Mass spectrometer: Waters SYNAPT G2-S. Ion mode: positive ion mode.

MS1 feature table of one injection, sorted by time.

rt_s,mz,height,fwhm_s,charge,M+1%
209,210.945,2.1e2,7,-,-
209,267.953,2.1e2,19,-,-
209,318.051,1.2e2,13,-,-
209,211.934,1.2e2,10,-,-
209,218.930,1.2e2,6,-,-
209,260.886,1.0e2,7,-,-
209,147.031,9.9e1,9,-,-
210,154.932,2.2e2,21,-,-
210,152.980,1.8e2,29,-,-
210,144.982,1.8e2,14,-,-
210,288.924,1.4e2,34,-,-
210,195.967,1.3e2,13,-,-
210,240.884,1.2e2,23,-,-
210,208.983,1.1e2,5,-,-
210,137.986,1.1e2,14,-,-
211,154.983,1.6e2,32,-,-
211,279.862,1.5e2,13,-,-
212,190.945,2.4e2,43,-,-
212,145.990,1.9e2,18,-,-
212,270.917,1.7e2,44,-,-
212,272.930,1.4e2,21,-,-
212,119.087,1.3e2,55,-,-
212,158.973,1.2e2,11,-,-
212,276.896,1.2e2,23,-,-
214,309.933,1.5e2,24,-,-
214,178.991,1.4e2,8,-,-
214,274.882,1.2e2,10,-,-
214,277.861,1.0e2,15,-,-
214,230.959,1.0e2,10,-,-
215,131.083,1.5e2,13,-,-
215,172.944,1.5e2,24,-,-
215,218.941,1.2e2,10,-,-
215,205.932,1.1e2,14,-,-
215,232.931,1.1e2,11,-,-
216,216.099,1.5e2,56,-,-
216,160.964,1.2e2,19,-,-
216,141.935,1.2e2,19,-,-
216,276.911,1.2e2,11,-,-
217,100.076,1.3e2,37,-,-
217,208.986,1.3e2,65,-,-
219,219.895,1.9e2,13,-,-
219,158.978,1.7e2,34,-,-
220,175.971,1.6e2,39,-,-
220,154.967,1.5e2,25,-,-
220,256.897,1.4e2,19,-,-
220,220.904,1.3e2,9,-,-
220,153.958,1.1e2,37,-,-
220,187.095,1.0e2,6,-,-
221,195.958,1.8e2,38,-,-
221,140.966,1.6e2,11,-,-
221,161.133,1.4e2,16,-,-
221,168.014,1.0e2,25,-,-
223,158.098,3.8e2,10,-,-
223,290.074,1.3e2,13,-,-
223,213.967,1.2e2,17,-,-
223,239.957,1.2e2,22,-,-
223,129.952,1.1e2,19,-,-
223,272.931,1.1e2,8,-,-
224,272.879,1.2e2,28,-,-
225,233.075,2.2e2,11,-,-
225,232.926,1.8e2,38,-,-
225,309.202,1.7e2,13,-,-
225,274.879,1.1e2,26,-,-
225,195.931,1.0e2,7,-,-
225,259.891,1.0e2,8,-,-
227,192.138,2.3e2,22,-,-
227,138.972,1.5e2,15,-,-
227,210.950,1.5e2,8,-,-
227,172.943,1.5e2,11,-,-
227,215.088,1.2e2,13,-,-
227,102.949,1.2e2,8,-,-
227,277.877,1.1e2,10,-,-
228,286.918,2.1e2,13,-,-
228,144.996,1.6e2,64,-,-
228,206.919,1.4e2,12,-,-
228,295.882,1.0e2,12,-,-
229,152.979,2.3e2,25,-,-
229,212.964,1.6e2,26,-,-
229,296.905,1.5e2,11,-,-
229,242.923,1.2e2,22,-,-
230,194.936,1.8e2,10,-,-
230,195.122,1.7e2,13,-,-
230,233.099,1.3e2,61,-,-
230,297.875,1.2e2,33,-,-
230,270.891,1.2e2,18,-,-
230,237.909,1.0e2,10,-,-
232,212.919,1.9e2,15,-,-
232,157.973,1.4e2,59,-,-
232,248.967,1.3e2,24,-,-
232,238.889,1.2e2,6,-,-
232,240.887,1.2e2,7,-,-
232,175.131,1.2e2,38,-,-
232,249.941,1.0e2,11,-,-
233,217.104,2.9e3,41,1,13
233,213.889,2.3e2,24,-,-
233,270.915,2.3e2,23,-,-
233,259.115,1.3e2,18,-,-
233,430.242,1.2e2,32,-,-
233,270.886,1.2e2,17,-,-
233,153.066,1.2e2,9,-,-
233,114.957,1.1e2,24,-,-
234,154.933,3.2e2,6,-,-
234,264.871,1.3e2,42,-,-
234,195.968,1.2e2,22,-,-
234,232.074,1.2e2,13,-,-
234,189.938,1.1e2,26,-,-
234,220.112,1.0e2,12,-,-
234,230.959,1.0e2,11,-,-
235,245.186,2.0e2,21,-,-
235,148.018,1.7e2,7,-,-
235,107.951,1.7e2,42,-,-
235,195.120,1.6e2,28,-,-
235,187.923,1.4e2,45,-,-
235,128.986,1.1e2,24,-,-
236,125.003,1.2e2,10,-,-
236,168.015,9.9e1,6,-,-
237,222.959,1.9e2,55,-,-
237,186.965,1.9e2,49,-,-
237,259.893,1.4e2,42,-,-
237,275.888,1.2e2,23,-,-
237,299.294,1.2e2,23,-,-
237,318.052,1.1e2,42,-,-
237,207.945,1.1e2,24,-,-
237,272.877,1.1e2,9,-,-
238,155.154,1.5e2,26,-,-
238,277.871,1.4e2,10,-,-
238,219.109,1.2e2,15,-,-
238,218.929,1.2e2,11,-,-
239,154.942,4.4e2,71,-,-
239,196.133,1.9e2,53,-,-
239,284.893,1.8e2,60,-,-
239,218.868,1.7e2,55,-,-
239,134.039,1.5e2,37,-,-
239,224.928,1.2e2,16,-,-
239,211.930,1.1e2,11,-,-
239,195.932,1.0e2,7,-,-
240,197.989,2.1e2,24,-,-
240,235.169,1.5e2,79,-,-
240,279.863,1.4e2,34,-,-
240,132.004,1.4e2,34,-,-
241,190.945,2.2e2,32,-,-
241,270.918,1.6e2,12,-,-
241,203.052,1.4e2,54,-,-
241,206.927,1.3e2,20,-,-
241,391.284,1.2e2,54,-,-
241,199.943,1.2e2,29,-,-
242,277.125,3.7e2,14,-,-
242,280.872,2.5e2,47,-,-
242,141.071,1.6e2,42,-,-
242,218.938,1.2e2,35,-,-
242,262.862,1.2e2,11,-,-
242,156.077,1.2e2,19,-,-
242,250.955,1.1e2,34,-,-
243,293.109,1.6e2,30,-,-
243,256.897,1.1e2,8,-,-
243,278.902,1.1e2,19,-,-
244,158.962,2.3e2,33,-,-
244,215.125,1.5e2,12,-,-
244,168.955,1.5e2,40,-,-
244,180.990,1.2e2,15,-,-
244,275.109,1.2e2,15,-,-
244,224.926,1.2e2,11,-,-
244,193.907,1.1e2,49,-,-
244,156.891,1.1e2,11,-,-
244,220.864,1.1e2,7,-,-
245,209.928,1.6e2,22,-,-
246,195.967,1.4e2,22,-,-
246,119.049,1.0e2,31,-,-
247,142.961,2.1e2,20,-,-
247,216.941,1.9e2,52,-,-
247,245.078,1.5e2,59,-,-
247,208.133,1.4e2,38,-,-
247,212.963,1.1e2,11,-,-
247,181.927,1.1e2,24,-,-
247,268.925,1.0e2,16,-,-
249,276.898,1.9e2,16,-,-
249,234.933,1.9e2,76,-,-
249,234.947,1.8e2,18,-,-
249,196.002,1.4e2,59,-,-
249,191.143,1.3e2,28,-,-
249,183.932,1.1e2,13,-,-
249,269.918,1.1e2,15,-,-
249,244.916,1.0e2,12,-,-
249,208.912,1.0e2,15,-,-
250,287.889,1.9e2,16,-,-
250,244.936,1.1e2,6,-,-
251,352.191,1.6e2,19,-,-
251,181.072,1.5e2,9,-,-
251,175.970,1.4e2,43,-,-
251,280.983,1.3e2,19,-,-
251,181.932,1.1e2,37,-,-
251,198.987,1.1e2,9,-,-
252,232.926,1.2e2,9,-,-
252,298.880,1.2e2,33,-,-
252,124.956,1.1e2,11,-,-
252,103.956,1.1e2,10,-,-
252,214.012,1.0e2,21,-,-
253,277.104,4.1e2,21,-,-
253,218.928,1.6e2,29,-,-
253,233.075,1.4e2,17,-,-
